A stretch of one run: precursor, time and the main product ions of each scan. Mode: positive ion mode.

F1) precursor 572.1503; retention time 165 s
81.0315:9;136.0751:9;138.0557:10;152.0556:100;154.8408:9;155.0437:8;178.0687:9;189.8279:9;203.0721:14;211.0989:11;213.1227:9;226.1550:10;256.9553:8;274.1646:10;292.9209:10;299.1389:9;305.9193:8;390.9979:8;394.9346:9;408.3643:8;454.1891:9;524.2894:8

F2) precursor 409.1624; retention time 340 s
83.0844:10;103.0489:12;107.0813:11;133.0613:11;135.1130:10;135.1308:12;145.0518:9;168.0331:9;179.0890:13;182.1212:12;209.1281:11;215.1446:12;217.1906:11;243.2095:9;244.8893:11;256.9237:10;268.9334:11;285.1851:11;291.2055:9;392.0758:13;403.0233:10;409.1634:100

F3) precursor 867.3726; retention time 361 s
184.0741:10;306.1666:8;326.8892:9;330.9560:9;421.0884:7;439.1993:9;439.2535:8;450.8996:7;453.0761:7;453.1667:100;454.1723:34;455.1693:26;459.1132:7;588.1086:7;591.2802:7;610.8621:9;614.3013:8;701.7480:7;737.0316:10;764.9500:8;769.2169:7;810.9647:7

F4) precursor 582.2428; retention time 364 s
134.9988:21;163.0911:14;165.1096:12;166.1031:13;167.1398:12;168.1135:15;203.0634:11;234.0886:13;268.2585:12;270.1405:12;290.9540:14;301.0051:13;355.1305:13;357.0661:11;366.1574:15;397.8790:13;402.2607:11;436.2704:12;437.1929:100;438.2029:55;439.2049:17;532.0647:11

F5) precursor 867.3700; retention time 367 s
453.1673:100;454.1703:27;455.1663:10;456.1692:4

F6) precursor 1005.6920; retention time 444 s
104.1097:15;134.0216:12;184.0703:11;329.1142:12;335.2590:11;419.9837:12;443.1326:11;483.3548:11;506.3683:16;511.9959:14;524.2629:14;524.3719:100;524.9277:13;525.3753:43;526.2927:29;526.3721:19;546.3451:14;547.3448:24;666.2982:12;904.5192:12;988.7127:11;1002.6695:12

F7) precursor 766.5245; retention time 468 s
107.0832:7;118.0864:6;126.0963:7;172.1160:6;181.1242:7;184.0723:100;185.0751:11;186.0742:9;239.2369:7;249.2203:6;274.1001:6;288.2544:6;292.1148:6;334.9707:6;467.3731:16;507.4029:23;578.5433:7;589.4777:7;608.5031:7;626.5230:7;629.5643:6;762.5839:9

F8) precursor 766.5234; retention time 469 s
86.0919:9;97.0972:10;123.1116:9;184.0734:100;185.0774:22;186.0762:24;277.2155:9;278.2214:10;313.2744:13;374.2470:8;467.3715:13;507.4126:8;576.8998:9;589.4821:11;590.5348:8;601.5175:9;607.4882:13;608.5148:14;609.4221:8;609.5085:8;622.6004:9;721.4648:12

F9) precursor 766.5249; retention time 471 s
86.0919:6;113.0475:8;120.9644:6;124.9945:9;164.0078:10;184.0731:100;185.0748:19;198.1420:8;277.2277:7;287.0913:7;310.3089:6;313.2782:6;358.7738:6;467.3718:14;589.4766:7;590.4927:11;591.3953:8;592.5029:7;607.5415:6;607.6129:6;608.5121:6;764.5247:9

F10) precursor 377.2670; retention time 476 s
80.9045:35;118.9242:57;121.0604:26;145.0994:35;171.1111:29;182.0813:100;183.0842:41;195.0931:46;195.9906:40;213.7734:32;226.0416:35;237.1190:51;237.1404:42;244.1342:29;252.1537:34;253.2028:28;285.1246:33;311.1047:34;312.1048:38;320.3306:36;355.2173:34;361.3430:26

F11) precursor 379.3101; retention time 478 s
80.9439:8;108.0917:9;125.0251:7;162.0573:8;176.9644:8;182.0844:31;183.0589:9;184.0721:7;195.0899:10;196.0965:15;197.0943:8;204.9720:7;223.0658:8;231.9952:8;257.1278:8;281.9982:9;307.2180:8;315.3937:10;336.2607:8;353.7091:8;377.3422:8;379.3137:100

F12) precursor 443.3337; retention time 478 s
112.1091:7;125.1007:11;134.0860:13;170.9162:9;184.0661:14;209.1253:9;236.1283:8;251.1163:8;261.1278:7;304.2357:7;315.2313:7;321.2172:7;341.2366:9;349.7498:10;364.2512:7;366.1734:6;385.7683:8;397.9671:7;424.3352:8;427.0118:9;441.3057:10;443.3331:100

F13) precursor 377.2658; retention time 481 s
82.0636:41;98.9809:41;115.0537:33;123.1227:32;124.0753:32;147.1176:31;151.0448:35;182.0851:100;183.0849:46;184.0729:31;188.1143:26;195.0918:46;201.1670:38;241.1054:44;248.0380:54;263.1388:33;321.2307:56;334.1162:24;336.7157:27;337.1714:42;359.3310:26;364.0303:26

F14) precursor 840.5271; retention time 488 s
86.0976:15;126.0497:12;151.1160:15;184.0741:100;209.0563:14;239.2452:17;243.2033:15;264.2659:19;343.0162:16;351.7266:14;401.1618:13;500.3675:13;577.5334:22;579.5345:18;683.4377:13;725.5615:14;778.5831:13;780.5794:19;782.5663:36;783.5822:13;783.5984:21;784.5831:17

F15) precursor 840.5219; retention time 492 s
85.0619:11;146.9819:13;168.0686:11;178.0046:10;184.0718:100;204.0809:11;270.9771:10;271.0066:11;388.1601:10;563.4891:14;580.5444:12;654.6400:10;660.5711:10;723.4863:10;723.5504:11;726.5503:10;757.5536:10;778.6083:10;782.5591:24;783.5728:17;836.6980:10;837.6755:13

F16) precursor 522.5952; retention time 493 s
80.9704:17;184.0719:36;227.1090:9;252.9995:12;294.0917:11;308.0710:9;316.2297:13;332.0223:10;353.2891:10;358.2310:10;359.2664:10;375.2661:10;378.1753:11;388.3167:12;395.2655:10;423.1738:12;428.9512:8;474.4002:10;502.2928:10;519.4335:10;520.2640:8;522.5949:100

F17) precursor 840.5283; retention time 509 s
109.0962:8;146.9818:9;184.0413:8;184.0730:100;185.0765:13;204.0854:9;277.9494:9;283.0166:9;317.2562:9;480.1945:8;542.5291:8;577.5170:15;580.5278:10;653.6038:9;655.5693:8;660.5975:8;723.4839:14;778.5760:15;780.6107:12;782.5681:32;783.5634:8;837.7334:9

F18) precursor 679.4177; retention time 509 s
86.0974:9;109.0920:7;120.9675:8;184.0720:23;252.1879:9;264.2691:12;266.1268:9;311.2898:7;348.2930:8;353.2638:13;392.9258:8;393.3515:8;417.1803:8;495.2745:9;519.2530:7;535.4692:11;537.4834:11;551.3262:9;561.4885:12;663.4566:8;677.4164:13;679.4135:100

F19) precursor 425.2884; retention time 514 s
102.0884:9;111.0505:13;133.0725:9;135.0220:9;145.0968:12;154.0971:8;159.0194:8;173.1399:8;191.1751:8;213.1170:8;228.0752:10;251.1695:8;255.1580:12;264.2675:16;279.2304:9;293.3088:10;305.2554:8;311.9674:8;362.3106:12;368.3596:8;423.2654:8;425.2860:100

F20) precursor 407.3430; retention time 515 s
75.9802:5;98.0771:5;102.0843:4;122.0552:4;124.9972:8;132.9945:4;147.0886:5;182.0828:5;184.0716:13;185.0766:5;195.0910:4;204.0589:4;253.2592:4;264.2673:10;265.2680:6;274.2104:4;296.9113:5;334.1670:5;389.3600:4;394.3299:4;399.7169:6;407.3394:100

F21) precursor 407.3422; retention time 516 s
92.0516:5;98.9807:4;105.0275:4;124.9984:7;137.0574:4;163.1441:3;182.0801:13;184.0736:17;189.0066:5;191.1224:3;209.1044:5;211.0377:4;213.0379:3;237.1407:3;240.0474:3;264.2650:11;265.7633:4;335.9131:4;355.2947:5;360.3259:4;362.3249:4;407.3407:100

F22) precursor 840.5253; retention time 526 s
146.9774:18;184.0724:100;185.0798:8;204.0858:8;226.1340:8;577.5308:10;579.5298:8;580.5320:9;602.5665:9;659.5869:11;701.6628:8;723.4906:10;724.4911:13;778.5868:9;780.5764:13;781.0809:8;782.5674:19;783.5535:11;836.6382:10;837.6826:10;838.6276:8;838.6888:12

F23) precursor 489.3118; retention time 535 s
140.0692:12;163.1037:12;175.0992:13;177.1067:11;202.0447:12;213.1194:16;221.1364:9;238.8572:11;266.9640:9;302.2857:10;309.0804:12;309.1469:10;317.3197:10;365.2599:15;369.3288:10;383.1828:12;429.2728:13;458.9456:17;473.0291:11;487.3104:9;487.3622:9;489.3122:100

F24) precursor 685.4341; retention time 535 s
98.0593:13;177.0974:14;184.0717:88;185.2162:13;195.0978:14;217.0845:12;233.1374:11;263.2289:13;270.9250:14;282.2744:13;320.2265:13;338.8564:12;459.2736:13;529.3806:12;583.3149:13;587.4979:12;588.4925:14;617.4946:16;618.4252:12;643.3446:14;665.5214:15;685.4316:100

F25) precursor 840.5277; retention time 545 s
126.0539:9;128.1382:8;184.0725:100;185.0755:14;235.9873:8;262.0468:9;286.9968:7;354.8308:8;494.2443:7;499.1088:8;578.5193:10;579.5316:13;655.4982:7;658.5759:8;680.5187:7;723.4868:10;771.6263:8;777.5930:14;780.5882:9;782.5634:17;783.5659:13;836.6146:10

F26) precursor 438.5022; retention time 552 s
150.0719:13;159.0272:13;177.1496:12;184.0688:13;191.1369:9;217.1028:13;238.2531:13;239.9899:13;270.3143:10;274.1255:10;280.3415:10;295.9743:14;302.2348:12;303.1167:11;351.7826:11;369.3605:10;394.1494:11;398.2725:10;412.2829:11;423.2655:10;436.3933:9;438.5069:100

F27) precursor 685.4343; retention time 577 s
120.9639:6;121.1038:6;123.1116:7;133.0816:6;137.1344:6;138.1233:5;184.0682:5;185.0783:7;226.0470:5;261.1239:6;263.2335:6;280.2675:6;313.2851:6;317.2050:8;339.2808:6;399.2479:7;454.3409:6;496.2727:11;575.5107:6;681.4833:7;683.4359:9;685.4352:100

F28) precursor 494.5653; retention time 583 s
97.0855:15;116.0710:12;124.0422:14;147.1153:13;176.1533:12;184.0119:10;184.0739:14;242.2903:15;270.3192:13;306.2079:12;318.7841:11;341.1553:13;355.3144:10;362.1846:12;367.2769:11;432.2979:15;433.3097:10;447.4401:13;449.3128:13;474.3105:10;492.5518:13;494.5671:100

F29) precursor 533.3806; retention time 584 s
93.1057:8;195.1173:8;235.1391:7;249.0597:7;268.3026:7;305.1288:10;361.1869:9;363.3403:9;417.2609:7;421.3689:8;447.3134:8;455.5326:9;460.2884:7;494.4107:7;495.2984:100;495.3940:10;496.3025:27;513.3044:8;526.9277:8;530.5204:12;531.4274:9;533.3830:29

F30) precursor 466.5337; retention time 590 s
89.0535:11;184.0750:8;188.0653:10;191.0376:8;222.1251:8;231.1356:8;239.1648:7;240.2605:9;242.2845:8;312.2939:8;349.2028:9;352.1921:13;394.3513:9;421.3242:9;426.2185:8;426.3047:11;448.3148:8;451.4308:8;452.4070:8;464.4345:25;464.5077:8;466.5343:100

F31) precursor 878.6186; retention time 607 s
75.0939:18;123.0830:24;124.1174:24;247.2403:18;264.2637:41;265.2694:23;284.0019:25;305.9783:54;341.2982:18;352.2666:18;506.4892:36;507.5003:20;518.4928:45;519.4988:31;536.5034:100;537.5079:50;577.5192:18;625.5102:22;689.6414:25;806.5547:21;808.5723:20;810.5963:31

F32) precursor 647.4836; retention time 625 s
115.9873:11;154.0993:8;184.0763:11;206.1571:10;252.2636:9;262.2558:11;264.2667:41;265.2486:10;265.2809:8;281.2167:9;282.2826:10;283.2539:8;335.2164:23;391.2379:8;517.3882:10;582.3696:8;633.6401:9;644.4915:12;645.4578:21;645.5714:9;645.6147:13;647.4880:100

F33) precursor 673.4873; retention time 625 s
95.9877:27;105.0664:32;135.1155:30;144.0664:32;147.1177:34;164.0037:37;166.0952:30;176.0580:30;239.2375:74;277.2074:29;279.2267:31;313.2665:41;335.2128:43;337.2702:29;464.3830:28;489.3902:29;575.5026:100;576.5002:73;577.5139:38;585.5286:31;656.0832:27;671.4797:35

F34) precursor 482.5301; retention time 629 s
103.0123:15;149.0892:13;226.2576:16;226.9505:11;228.2311:12;242.2921:13;243.9411:14;252.1815:15;254.2851:46;258.2759:20;268.2974:13;298.8222:11;299.7783:12;301.2946:14;324.2984:11;326.3132:15;363.1923:12;382.3973:21;464.5197:12;479.5498:14;480.5458:100;482.5280:66

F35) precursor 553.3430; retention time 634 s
87.0483:9;184.8868:12;211.2118:10;253.0510:10;254.2922:10;268.2981:13;278.2982:8;282.3153:15;283.2881:9;346.0381:8;365.2192:10;366.1886:8;441.2159:28;497.2815:100;497.4218:10;498.2793:33;499.2992:9;499.3363:9;535.5748:8;539.4047:8;550.6277:41;551.6354:16

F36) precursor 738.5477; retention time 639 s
164.0103:2;184.0719:13;231.2408:3;261.2166:2;289.2502:2;381.1110:2;443.4109:2;452.3677:2;462.2000:2;551.4964:2;558.4977:3;581.9178:2;599.4989:3;662.9945:3;673.6220:2;683.4918:2;689.4554:3;699.6295:2;730.4051:2;734.5547:4;735.6365:2;738.5475:100

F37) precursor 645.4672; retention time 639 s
85.0691:12;118.0991:12;173.1342:11;241.1913:13;243.2053:14;264.2671:34;277.2831:11;284.2681:11;293.2092:11;313.2670:11;353.2590:10;364.3443:13;384.3895:11;389.2345:18;402.3713:12;413.3109:11;483.1689:16;520.2626:13;531.4033:11;591.3596:12;643.4868:18;645.4651:100

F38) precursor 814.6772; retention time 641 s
97.0775:11;147.0090:12;184.0735:100;200.1153:10;207.9959:19;217.1167:11;229.1299:11;233.0190:11;262.1732:12;264.2703:18;264.3105:11;265.2689:14;313.1935:11;601.5119:11;617.5928:18;618.6130:15;620.5974:11;627.5264:17;628.5256:14;767.4512:10;810.5919:18;814.6687:12

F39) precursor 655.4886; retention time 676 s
87.9761:16;124.0332:15;173.1319:13;207.1201:13;216.9206:9;249.2193:10;252.2446:11;287.0034:10;309.2798:11;319.2242:28;335.2548:11;337.2727:10;342.3014:11;358.0734:10;463.8606:10;511.5582:10;522.5468:18;588.5331:40;589.5298:19;591.6169:11;599.5099:10;655.4912:100

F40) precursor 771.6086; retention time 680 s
95.0843:12;105.0706:12;146.9851:12;166.1058:12;177.1150:10;184.0706:48;333.1797:11;342.3106:10;467.3756:12;469.3816:13;493.3436:11;531.0064:11;543.5255:11;577.5139:16;589.5404:11;600.4837:14;606.5403:11;627.5296:15;648.5966:10;736.6312:11;739.4515:11;771.6106:100

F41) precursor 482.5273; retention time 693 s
84.0799:12;102.0980:11;125.8348:13;130.1188:13;197.1267:14;198.0824:11;219.0242:11;226.2492:19;226.9469:11;228.2274:14;229.2346:11;240.2671:11;242.2899:12;256.2625:23;256.3092:15;258.2737:23;282.3166:12;464.5208:22;467.5442:11;480.5140:67;480.5469:71;482.5280:100

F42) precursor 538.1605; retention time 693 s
149.0438:15;207.0324:12;221.0823:14;225.0417:15;256.2600:21;263.2539:11;270.3149:12;280.2582:10;281.0468:13;282.0533:14;282.2761:29;282.3147:11;283.0463:13;284.2945:13;299.0580:56;299.3044:15;300.0605:15;344.9670:14;345.9835:10;346.9733:18;536.4878:13;536.5769:100

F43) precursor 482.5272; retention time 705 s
105.0682:14;215.1408:10;228.2315:18;228.2608:11;230.1719:13;237.1578:11;248.0281:10;254.2822:10;255.2843:11;255.8436:14;256.2618:20;257.3115:11;258.2799:11;267.7144:12;283.3183:11;285.1335:12;352.3927:12;419.4360:12;425.2207:11;480.5116:66;480.5490:100;482.5279:98

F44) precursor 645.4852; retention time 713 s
134.9965:14;262.2623:13;264.2741:16;265.1839:16;268.2649:16;282.2825:30;283.2874:14;344.2498:15;393.3160:16;499.3618:13;561.1092:17;575.9448:13;576.4955:100;577.4904:34;577.5585:14;578.4666:15;578.5063:34;581.4539:13;630.5016:16;639.9912:14;643.4155:15;643.5718:13

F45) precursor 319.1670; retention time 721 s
108.9302:16;131.0735:19;135.0729:14;148.9331:16;161.1095:16;172.0926:13;197.0661:16;212.1092:19;213.1140:51;215.0919:14;216.0960:15;221.1693:16;236.1005:20;237.1123:25;238.1147:40;239.1096:12;259.1172:19;261.1146:16;262.1146:13;276.1266:26;279.1242:16;319.1663:100

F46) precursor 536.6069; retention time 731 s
122.0809:10;123.1199:13;124.0857:11;132.9846:9;135.1159:10;143.1676:11;162.0468:9;176.0598:10;176.9816:10;254.2750:10;264.2633:12;268.3025:11;270.2795:10;270.3185:17;282.2787:15;283.2830:12;299.3076:17;337.3659:11;382.0224:11;492.5434:11;520.5650:10;536.6087:100

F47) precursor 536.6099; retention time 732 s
104.0129:9;158.9634:10;175.1115:12;184.1185:9;235.9157:9;244.1572:12;271.3197:9;281.2902:10;282.2748:27;282.3085:21;283.2838:10;285.2946:12;291.8074:9;340.1184:10;341.2081:10;365.1542:10;425.3217:9;470.3370:8;499.2702:9;532.6487:10;534.6647:8;536.6083:100

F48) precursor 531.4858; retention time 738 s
87.9760:11;90.9753:12;97.1147:15;135.0010:14;152.0995:13;162.0467:12;162.9945:10;206.0343:12;207.1143:10;226.9534:13;230.9933:12;249.9639:13;308.3260:11;317.9645:10;347.2289:11;399.1207:11;413.1741:11;464.2801:12;503.2561:14;528.5499:13;529.3500:11;531.4873:100

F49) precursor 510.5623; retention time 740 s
104.0157:19;109.1005:13;136.0359:15;147.0165:16;162.0495:16;194.8427:14;199.0609:13;226.2058:15;255.2463:13;255.2877:15;256.2582:14;257.2996:13;258.2870:14;271.2789:13;282.2757:55;286.3050:15;315.1144:16;376.1764:14;465.5154:19;469.3855:13;508.5790:74;510.5608:100

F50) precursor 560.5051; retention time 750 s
90.9754:31;129.0286:11;150.9716:13;152.1095:10;162.9947:11;196.0654:11;235.0264:10;282.2747:11;288.0891:9;357.1977:10;379.0269:9;413.2109:9;425.3406:9;459.3167:12;485.3399:10;500.4777:9;516.1775:10;530.4840:10;557.5036:10;558.5092:16;558.6589:14;560.5052:100

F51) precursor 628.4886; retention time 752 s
101.0604:8;158.9678:7;176.0658:8;182.1179:7;184.1409:7;199.1586:8;201.0455:9;221.0889:7;226.9773:9;283.2637:7;326.3203:7;350.3696:8;353.0127:7;436.7763:7;464.5111:8;490.7011:8;552.7627:7;553.6651:9;560.4978:100;561.5014:52;562.4997:9;626.5588:7

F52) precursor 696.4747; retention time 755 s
98.0574:6;121.0859:7;133.1068:6;136.1190:6;163.1215:6;175.1466:6;226.9477:7;239.2415:7;430.9055:7;440.2194:6;446.9980:6;560.5022:100;560.5703:7;561.5061:57;562.5059:11;575.5010:14;576.5082:32;577.5175:6;597.4888:12;598.4841:8;599.4984:11;694.6267:19

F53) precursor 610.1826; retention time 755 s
147.0663:10;221.0811:18;239.0966:18;241.0914:11;264.2694:17;266.9992:11;281.0502:13;285.0104:26;286.0074:12;287.0071:9;299.0583:28;300.0503:11;303.0283:15;355.0703:100;356.0733:27;357.0673:21;357.1174:9;400.9912:8;415.0395:15;416.0349:14;418.9943:13;607.5632:10

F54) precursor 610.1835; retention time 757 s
147.0635:15;149.0435:18;167.0545:10;221.0829:25;223.0779:8;225.0395:11;239.0941:42;240.0931:14;266.9970:18;281.0479:14;285.0082:48;286.0094:8;299.0605:46;300.0588:16;301.0601:16;326.9640:8;355.0685:100;356.0702:44;357.0677:24;373.0833:8;415.0381:8;418.9908:9

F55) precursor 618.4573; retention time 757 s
80.9479:13;163.1440:8;170.1158:12;239.0995:10;264.2744:11;287.0331:11;301.2423:8;321.1195:9;333.2874:10;377.0739:9;404.3355:11;465.2865:10;535.3653:8;560.4982:100;561.5071:31;561.7156:11;562.5075:14;562.6441:8;573.3465:10;588.5349:8;615.7131:9;616.5778:10

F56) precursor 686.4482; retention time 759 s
80.9439:8;127.1210:11;145.0923:11;147.0094:12;147.1034:10;148.0840:9;200.9504:9;227.1938:8;298.2769:8;319.2250:9;324.9009:8;429.0722:8;461.4544:8;553.2864:8;560.5045:100;561.5030:32;562.5041:8;564.6761:8;575.5222:11;596.4684:8;683.5572:8;684.5172:8

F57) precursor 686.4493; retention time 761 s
148.0912:12;149.1357:18;167.0835:12;223.9334:11;243.2032:14;263.2424:16;270.3141:12;313.2788:14;319.2343:30;381.3881:12;422.0064:12;482.5418:11;560.5038:100;560.6301:13;561.4978:45;561.5880:14;562.5054:20;564.7893:14;575.5009:14;661.4727:14;683.4269:11;683.5777:11

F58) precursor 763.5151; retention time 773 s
101.0679:100;139.1059:10;158.9637:10;164.0033:11;174.1452:13;184.0716:76;185.0734:8;226.9509:14;301.2180:8;337.9671:8;392.3930:10;422.8912:9;424.9294:8;464.3349:10;483.7540:8;506.4934:8;558.5538:8;560.9666:11;601.5009:11;704.6490:9;759.6047:14;761.6196:9

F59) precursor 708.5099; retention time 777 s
162.0795:12;185.0728:9;216.9204:11;348.9794:9;390.9499:9;413.5094:11;495.2675:82;496.2690:16;551.0350:11;551.3287:63;552.3275:29;553.3600:11;607.3926:99;607.7097:9;608.3890:46;609.4846:9;610.4767:9;639.4866:17;663.2820:11;663.4568:100;664.4569:41;687.4742:10

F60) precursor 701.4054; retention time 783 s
95.0808:8;99.1031:9;120.9589:9;125.0020:12;137.0896:9;184.0715:100;190.0240:8;224.9444:8;225.9294:7;292.3070:9;307.1181:9;401.7285:9;469.7684:8;496.2723:8;501.7477:10;551.3127:7;561.5115:8;585.3884:7;627.9106:8;680.6137:8;685.4246:9;701.4031:23

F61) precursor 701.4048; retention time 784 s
157.0491:10;175.0325:13;176.0703:10;184.0712:100;184.0998:13;226.9618:11;233.0300:11;245.2362:9;310.1213:9;340.3091:18;356.1931:9;448.3921:10;563.4961:11;564.8890:9;565.2482:11;572.5975:9;600.5001:15;602.5332:13;605.5428:12;634.0122:10;687.4293:11;701.4064:14

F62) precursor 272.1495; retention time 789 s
95.0569:11;98.0927:14;101.0683:10;107.0564:12;108.0375:13;132.0811:12;148.0845:60;149.0695:36;149.1027:13;157.0597:11;170.0874:10;172.0845:19;174.0938:11;184.0761:10;185.0997:14;189.1147:11;213.1105:13;214.1062:11;217.1194:13;230.1403:100;231.1324:10;270.1530:11

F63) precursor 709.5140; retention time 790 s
184.0722:29;185.0827:18;186.0719:19;263.2480:19;278.9209:19;327.0783:17;357.8698:15;439.2046:29;450.4758:15;495.2677:55;496.2664:26;506.6729:14;551.3275:100;552.3267:30;566.0022:15;607.3870:65;607.4546:16;608.3867:23;663.4490:43;664.4585:49;665.4664:20;668.4112:16

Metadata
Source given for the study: Homo sapiens
Mass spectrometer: maXis
Preparation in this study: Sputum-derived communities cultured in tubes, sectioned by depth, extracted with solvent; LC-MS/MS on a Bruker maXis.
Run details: treatment: tobramycin; material: sputum culture section
Data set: 3D WinCF Tubes
